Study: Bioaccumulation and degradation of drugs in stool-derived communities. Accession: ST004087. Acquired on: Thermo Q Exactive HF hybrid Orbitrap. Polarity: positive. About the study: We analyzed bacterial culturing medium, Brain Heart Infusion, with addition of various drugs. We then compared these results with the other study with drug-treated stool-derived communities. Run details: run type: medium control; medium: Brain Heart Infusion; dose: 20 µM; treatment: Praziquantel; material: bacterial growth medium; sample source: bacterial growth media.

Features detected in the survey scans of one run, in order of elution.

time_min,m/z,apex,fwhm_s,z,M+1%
0.44,160.076,6.7e5,4,-,-
0.44,191.118,5.9e5,2,-,-
0.44,189.102,5.6e5,4,-,-
0.44,343.058,5.3e5,2,-,-
0.44,307.900,4.0e5,3,-,-
0.44,107.033,4.0e5,4,-,-
0.44,179.082,3.9e5,3,-,-
0.44,234.160,3.3e5,3,-,-
0.45,124.076,1.9e6,3,-,-
0.45,133.076,1.7e6,2,-,-
0.45,199.189,1.0e6,14,-,-
0.45,192.113,9.4e5,3,-,-
0.45,107.053,7.8e5,4,-,-
0.45,268.051,7.0e5,2,-,-
0.45,127.087,6.3e5,3,-,-
0.45,175.087,5.5e5,6,-,-
0.45,91.022,5.1e5,4,-,-
0.45,336.084,5.0e5,3,-,-
0.45,410.171,4.3e5,7,-,-
0.45,326.047,4.2e5,3,-,-
0.45,306.121,4.1e5,3,-,-
0.45,468.213,3.6e5,4,-,-
0.45,205.097,3.5e5,5,-,-
0.45,119.061,3.4e5,2,-,-
0.45,188.093,3.1e6,2,-,-
0.45,151.087,1.6e6,8,-,-
0.45,108.081,1.2e6,2,-,-
0.45,300.171,1.1e6,3,-,-
0.45,318.887,4.3e5,4,-,-
0.46,122.097,4.0e6,3,1,12
0.46,220.145,2.4e6,4,-,-
0.46,61.040,1.2e6,8,-,-
0.46,140.107,9.6e5,2,-,-
0.46,286.155,9.4e5,3,-,-
0.46,427.062,6.0e5,2,-,-
0.46,190.119,5.3e5,2,-,-
0.47,128.071,2.6e6,8,-,-
0.47,239.995,2.5e6,5,1,8
0.47,138.055,1.7e6,7,-,-
0.47,120.045,1.7e6,4,-,-
0.47,385.926,1.7e6,3,1,15
0.47,233.103,1.6e6,6,-,-
0.47,133.105,1.1e6,9,-,-
0.47,130.086,1.0e6,11,-,-
0.47,198.124,8.5e5,6,-,-
0.47,379.106,8.5e5,4,-,-
0.47,201.991,7.6e5,5,-,-
0.47,163.070,4.6e5,5,-,-
0.47,105.954,4.4e5,6,-,-
0.47,106.050,4.2e5,9,-,-
0.47,281.022,3.0e6,5,1,14
0.47,255.076,2.6e6,2,-,-
0.47,201.123,9.3e5,2,-,-
0.47,147.092,5.0e5,2,-,-
0.47,75.100,4.7e5,6,-,-
0.47,74.061,4.4e5,7,-,-
0.47,239.011,4.3e5,5,-,-
0.47,240.123,3.7e5,7,-,-
0.48,317.207,7.0e5,2,-,-
0.49,354.239,1.2e6,2,-,-
0.49,315.191,1.0e6,2,-,-
0.49,327.192,9.1e5,3,-,-
0.49,228.123,8.7e5,4,-,-
0.49,230.175,7.6e5,2,-,-
0.49,60.045,4.1e6,4,-,-
0.49,297.053,7.0e5,6,-,-
0.49,156.066,5.4e5,6,-,-
0.49,119.090,4.6e5,14,-,-
0.50,197.001,4.0e6,3,1,6
0.50,114.055,3.6e6,1,-,-
0.50,301.176,1.5e6,3,-,-
0.50,155.974,1.3e6,3,-,-
0.50,216.159,6.9e5,2,-,-
0.50,214.107,6.9e5,5,-,-
0.50,173.985,4.7e5,2,-,-
0.50,407.947,4.3e5,3,-,-
0.50,442.984,4.2e5,3,-,-
0.51,86.060,1.4e6,2,-,-
0.51,253.155,1.1e6,3,-,-
0.51,340.223,9.9e5,3,-,-
0.51,303.043,8.5e5,3,-,-
0.51,264.160,6.1e5,3,-,-
0.51,262.108,4.4e5,2,-,-
0.51,338.342,4.3e5,6,-,-
0.51,349.175,3.4e5,2,-,-
0.51,110.522,7.5e5,6,-,-
0.51,112.018,7.0e5,3,-,-
0.51,158.154,4.3e5,6,-,-
0.51,97.515,4.0e5,5,-,-
0.52,86.097,4.8e6,14,1,7
0.52,162.066,4.6e6,5,-,-
0.52,164.071,2.8e6,3,-,-
0.52,144.102,2.3e6,5,-,-
0.52,326.080,2.1e6,6,-,-
0.52,185.128,2.0e6,4,1,11
0.52,121.076,1.9e6,5,-,-
0.52,111.020,1.6e6,4,-,-
0.52,194.129,1.2e6,7,-,-
0.52,215.085,1.1e6,7,-,-
0.52,158.118,1.1e6,6,-,-
